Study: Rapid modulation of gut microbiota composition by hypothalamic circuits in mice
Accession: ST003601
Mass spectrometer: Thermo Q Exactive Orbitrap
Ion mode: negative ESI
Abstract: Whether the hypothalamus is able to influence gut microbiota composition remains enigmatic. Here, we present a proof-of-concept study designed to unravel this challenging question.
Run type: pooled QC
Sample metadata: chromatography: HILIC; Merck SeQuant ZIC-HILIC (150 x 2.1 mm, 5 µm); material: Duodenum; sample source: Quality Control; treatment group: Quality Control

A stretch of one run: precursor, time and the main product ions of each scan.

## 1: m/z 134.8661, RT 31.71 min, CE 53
{65.015, 15}|{91.992, 7}|{92.026, 30}|{99.927, 18}|{118.131, 7}|{134.867, 100}

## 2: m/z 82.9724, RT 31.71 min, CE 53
{52.889, 100}|{55.299, 94}|{73.068, 82}

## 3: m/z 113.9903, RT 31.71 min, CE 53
{52.078, 32}|{54.488, 36}|{68.996, 100}|{69.999, 98}|{75.489, 45}|{103.205, 37}|{108.816, 44}

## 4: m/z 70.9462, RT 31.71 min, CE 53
{53.034, 100}

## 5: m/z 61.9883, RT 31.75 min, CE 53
{61.988, 100}

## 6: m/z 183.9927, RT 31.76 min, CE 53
{68.996, 100}|{69.999, 52}|{112.987, 9}|{113.990, 17}

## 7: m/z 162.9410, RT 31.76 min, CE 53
{61.988, 100}

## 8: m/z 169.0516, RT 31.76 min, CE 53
{79.958, 69}|{83.015, 100}|{85.030, 74}|{91.990, 83}|{119.907, 65}

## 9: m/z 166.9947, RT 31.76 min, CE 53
{67.691, 12}|{68.996, 100}|{70.651, 10}|{97.191, 12}|{130.959, 14}|{150.614, 12}

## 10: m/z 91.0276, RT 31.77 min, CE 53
{50.776, 100}|{50.859, 67}|{53.944, 68}|{55.097, 69}|{85.139, 96}

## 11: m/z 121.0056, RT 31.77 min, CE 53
{64.381, 83}|{65.999, 100}|{82.435, 92}|{93.878, 93}|{118.416, 94}

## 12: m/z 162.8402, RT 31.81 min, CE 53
{61.988, 100}|{162.841, 36}

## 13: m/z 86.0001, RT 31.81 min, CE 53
{50.944, 3}|{61.057, 4}|{65.028, 4}|{78.976, 4}|{86.000, 100}

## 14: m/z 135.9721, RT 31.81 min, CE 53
{50.414, 4}|{51.676, 6}|{57.626, 4}|{59.411, 6}|{59.897, 5}|{61.988, 100}|{77.721, 6}|{135.972, 18}

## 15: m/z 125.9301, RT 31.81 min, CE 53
{65.999, 28}|{81.959, 31}|{91.993, 59}|{125.930, 100}

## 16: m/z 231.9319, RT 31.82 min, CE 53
{61.988, 100}|{75.106, 6}|{99.927, 23}|{110.132, 6}|{200.157, 6}

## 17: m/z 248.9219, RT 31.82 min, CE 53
{61.988, 62}|{79.095, 54}|{91.989, 85}|{91.994, 80}|{99.927, 100}|{129.097, 50}

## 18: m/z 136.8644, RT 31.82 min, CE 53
{50.985, 16}|{91.990, 27}|{93.036, 19}|{123.939, 16}|{136.864, 100}

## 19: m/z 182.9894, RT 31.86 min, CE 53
{68.996, 100}|{112.987, 28}

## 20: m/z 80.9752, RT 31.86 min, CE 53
{52.783, 77}|{56.462, 80}|{57.451, 100}|{62.918, 77}|{66.503, 82}|{78.671, 86}

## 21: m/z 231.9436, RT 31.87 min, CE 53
{55.028, 4}|{61.988, 100}|{66.987, 4}|{91.991, 9}|{99.927, 10}|{136.056, 6}|{139.832, 5}

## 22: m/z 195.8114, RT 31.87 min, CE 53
{61.989, 36}|{91.991, 40}|{96.092, 25}|{122.896, 25}|{160.844, 100}

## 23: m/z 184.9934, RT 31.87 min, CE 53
{68.996, 100}|{91.991, 18}|{101.068, 12}|{153.094, 14}

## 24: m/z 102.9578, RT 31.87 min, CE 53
{58.954, 35}|{61.989, 100}|{75.009, 47}|{86.024, 40}|{91.989, 69}|{91.994, 65}

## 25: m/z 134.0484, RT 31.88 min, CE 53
{73.053, 62}|{80.966, 93}|{88.030, 66}|{134.049, 100}

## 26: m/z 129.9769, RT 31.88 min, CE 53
{61.988, 100}|{69.913, 9}|{84.901, 9}|{91.989, 11}|{91.995, 11}|{106.858, 11}|{109.947, 10}|{117.016, 9}|{122.119, 10}

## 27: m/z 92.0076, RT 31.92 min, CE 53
{57.817, 72}|{59.263, 67}|{80.363, 100}|{84.182, 75}

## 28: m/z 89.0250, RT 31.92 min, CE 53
{54.085, 7}|{65.213, 8}|{85.912, 9}|{86.294, 8}|{89.025, 100}

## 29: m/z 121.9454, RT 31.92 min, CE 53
{61.988, 100}

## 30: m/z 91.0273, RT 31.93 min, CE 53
{52.613, 94}|{71.287, 100}|{79.175, 88}|{84.159, 97}

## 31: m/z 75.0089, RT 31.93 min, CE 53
{56.268, 30}|{64.707, 30}|{75.009, 100}

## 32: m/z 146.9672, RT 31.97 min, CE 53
{61.988, 100}

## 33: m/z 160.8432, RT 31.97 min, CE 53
{69.633, 6}|{70.657, 6}|{100.694, 7}|{106.997, 7}|{160.843, 100}

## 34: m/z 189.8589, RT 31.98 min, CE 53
{61.988, 100}|{86.010, 6}|{98.055, 7}|{143.867, 43}|{161.877, 37}

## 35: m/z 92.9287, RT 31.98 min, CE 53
{59.914, 23}|{65.015, 83}|{65.999, 58}|{92.929, 100}

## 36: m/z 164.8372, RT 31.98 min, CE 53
{61.988, 92}|{91.989, 37}|{91.993, 31}|{164.838, 100}

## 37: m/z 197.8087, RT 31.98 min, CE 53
{61.988, 100}|{68.996, 30}|{74.014, 19}|{114.112, 17}|{129.084, 17}|{162.840, 78}|{180.111, 19}|{182.004, 17}

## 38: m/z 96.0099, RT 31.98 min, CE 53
{50.003, 59}|{67.336, 11}|{68.014, 100}|{87.810, 15}|{96.010, 18}

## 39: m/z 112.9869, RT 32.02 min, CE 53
{68.996, 100}

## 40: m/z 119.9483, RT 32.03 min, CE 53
{61.988, 100}

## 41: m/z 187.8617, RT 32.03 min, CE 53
{61.988, 100}|{141.870, 62}|{159.880, 44}|{187.862, 7}

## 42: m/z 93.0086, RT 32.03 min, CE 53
{64.007, 28}|{65.014, 72}|{65.999, 23}|{93.010, 100}

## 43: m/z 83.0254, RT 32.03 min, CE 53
{62.953, 7}|{65.435, 7}|{75.319, 8}|{83.026, 100}

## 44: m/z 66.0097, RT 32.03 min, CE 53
{52.330, 1}|{58.248, 1}|{58.251, 1}|{66.010, 100}

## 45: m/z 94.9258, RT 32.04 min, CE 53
{75.360, 40}|{91.990, 47}|{93.089, 31}|{94.926, 100}

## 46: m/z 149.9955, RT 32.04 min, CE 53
{57.865, 87}|{65.829, 100}|{79.866, 88}|{81.913, 89}|{89.055, 88}|{117.614, 92}|{133.377, 99}

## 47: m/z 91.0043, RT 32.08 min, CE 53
{55.283, 89}|{62.855, 86}|{68.199, 95}|{74.296, 92}|{78.285, 100}|{81.246, 92}

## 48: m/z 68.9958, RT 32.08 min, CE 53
{53.954, 91}|{59.709, 86}|{60.818, 100}

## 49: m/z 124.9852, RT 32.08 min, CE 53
{61.988, 100}|{91.991, 5}|{96.961, 21}

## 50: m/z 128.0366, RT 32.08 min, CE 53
{51.156, 13}|{128.037, 100}

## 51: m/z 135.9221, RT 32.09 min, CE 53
{61.988, 100}|{67.954, 5}|{69.024, 5}|{85.988, 5}|{91.992, 13}

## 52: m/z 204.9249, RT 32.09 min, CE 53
{53.418, 7}|{61.988, 100}|{67.633, 6}|{77.384, 7}|{81.324, 7}|{91.992, 14}|{95.523, 7}|{203.102, 9}

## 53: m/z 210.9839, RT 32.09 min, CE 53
{52.995, 49}|{56.956, 54}|{68.996, 75}|{91.991, 100}|{190.906, 62}

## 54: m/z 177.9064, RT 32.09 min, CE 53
{61.988, 100}|{63.908, 16}|{68.096, 19}|{91.993, 17}|{97.071, 21}

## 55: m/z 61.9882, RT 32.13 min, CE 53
{61.988, 100}

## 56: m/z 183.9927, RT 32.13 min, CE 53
{68.996, 100}|{69.999, 48}|{112.987, 10}|{113.990, 17}

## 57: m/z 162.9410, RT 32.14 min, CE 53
{61.988, 100}

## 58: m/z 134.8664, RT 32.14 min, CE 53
{65.015, 7}|{92.026, 27}|{99.927, 10}|{134.867, 100}

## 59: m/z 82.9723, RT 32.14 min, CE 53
{52.359, 81}|{64.913, 100}

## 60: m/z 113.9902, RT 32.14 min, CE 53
{53.969, 29}|{68.996, 100}|{69.999, 73}|{91.989, 36}|{95.858, 40}
